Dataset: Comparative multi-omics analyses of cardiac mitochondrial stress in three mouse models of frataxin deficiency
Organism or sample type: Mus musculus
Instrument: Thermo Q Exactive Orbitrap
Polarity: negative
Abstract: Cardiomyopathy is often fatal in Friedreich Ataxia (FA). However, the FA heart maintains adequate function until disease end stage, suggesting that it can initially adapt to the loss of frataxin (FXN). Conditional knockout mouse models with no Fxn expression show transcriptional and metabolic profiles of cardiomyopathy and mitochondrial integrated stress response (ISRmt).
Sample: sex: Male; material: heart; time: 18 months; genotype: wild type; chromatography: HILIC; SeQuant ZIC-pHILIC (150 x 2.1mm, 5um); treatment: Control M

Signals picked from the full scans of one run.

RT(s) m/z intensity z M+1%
876 336.016 4.5e5 1 8
876 302.966 3.3e5 1 6
876 232.010 1.6e5 - -
878 88.004 1.1e6 - -
878 174.937 1.7e5 - -
880 89.024 4.1e6 - -
880 122.025 3.7e5 - -
882 88.004 1.0e6 - -
883 141.017 1.3e6 - -
886 155.002 2.3e5 - -
887 194.906 1.7e5 - -
891 88.004 1.0e6 - -
892 155.002 2.4e5 - -
900 173.009 1.1e6 1 6
902 112.986 2.0e6 - -
903 89.024 4.1e6 - -
904 191.020 8.6e6 1 7
904 111.009 4.0e5 1 7
906 88.004 1.1e6 - -
907 89.024 4.2e6 - -
907 128.035 2.6e6 - -
907 122.025 3.8e5 - -
911 88.004 1.1e6 - -
916 155.002 2.3e5 - -
920 230.529 3.3e5 - -
921 462.067 2.1e5 1 16
925 155.002 2.3e5 - -
939 89.024 3.9e6 - -
940 122.025 3.7e5 - -
948 145.098 1.5e6 1 7
948 122.025 3.7e5 - -
948 155.002 2.5e5 - -
951 89.024 3.9e6 - -
957 89.024 3.7e6 - -
965 117.019 1.9e6 - -
965 88.004 1.0e6 - -
980 173.104 1.2e6 - -
984 122.025 4.2e5 - -
985 89.024 3.9e6 - -
985 75.009 9.1e5 - -
992 134.895 1.2e6 - -
992 110.025 4.3e5 - -
993 194.906 9.4e5 - -
995 195.906 1.4e5 1 8
1000 89.024 3.9e6 - -
1000 88.004 1.1e6 - -
1009 88.004 9.8e5 - -
1019 89.024 3.6e6 - -
1025 112.052 8.8e5 - -
1027 117.019 1.7e6 - -
1028 89.024 3.8e6 - -
1028 88.004 1.0e6 - -
1028 129.019 5.4e5 - -
1028 87.009 5.4e5 - -
1028 110.025 4.5e5 - -
1028 122.025 4.1e5 - -
1031 75.009 9.6e5 1 3
1031 124.040 2.9e5 - -
1031 117.929 1.6e5 - -
1032 136.892 3.8e5 - -
1033 116.928 1.3e6 - -
1036 127.015 3.8e5 - -
1041 221.025 6.0e5 - -
1041 155.002 2.3e5 - -
1044 115.040 3.4e5 - -
1045 109.041 3.9e5 - -
1047 122.025 4.0e5 - -
1048 114.020 3.3e5 - -
1048 99.006 1.4e5 - -
1049 127.001 2.3e5 - -
